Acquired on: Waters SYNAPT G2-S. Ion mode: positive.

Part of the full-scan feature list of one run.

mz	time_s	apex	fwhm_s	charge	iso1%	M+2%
1021.329	456	6.8e3	15	2	78	-
794.924	456	6.7e3	19	1	47	-
893.662	456	5.9e3	15	2	150	-
752.033	456	5.7e3	15	-	-	-
1021.256	456	5.6e3	13	2	101	-
1099.817	456	5.4e3	15	-	-	-
752.087	456	5.2e3	15	-	-	-
840.566	456	4.8e3	17	-	-	-
1099.892	456	4.3e3	13	-	-	-
893.600	456	4.3e3	30	-	-	-
894.290	456	4.1e3	17	-	-	-
1100.277	456	4.0e3	10	-	-	-
840.504	456	3.8e3	19	-	-	-
793.981	456	3.1e3	13	2	145	-
953.375	458	1.1e4	17	-	-	-
841.219	458	9.5e3	26	-	-	-
753.031	458	8.7e3	23	-	-	-
841.622	458	7.6e3	17	-	-	-
840.390	458	5.7e3	19	-	-	-
793.699	458	5.5e3	17	3	74	-
794.534	458	5.3e3	23	3	190	-
714.431	458	4.6e3	15	-	-	-
752.720	458	3.6e3	15	-	-	-
838.913	458	2.7e3	21	-	-	-
715.378	458	2.5e3	17	-	-	-
841.860	461	3.6e3	19	-	-	-
795.247	471	4.0e3	24	-	-	-
864.881	474	3.5e3	23	-	-	-
842.096	476	3.4e3	28	-	-	-
824.458	481	4.4e3	13	-	-	-
903.391	481	3.0e3	24	-	-	-
860.503	494	3.8e3	22	-	-	-
953.434	500	4.5e3	22	-	-	-
894.167	507	4.0e3	26	-	-	-
841.566	507	3.6e3	23	-	-	-
893.973	516	5.1e3	40	-	-	-
841.388	518	6.0e3	101	-	-	-
892.851	520	3.3e3	21	-	-	-
794.643	523	4.8e3	13	-	-	-
752.878	523	3.2e3	20	-	-	-
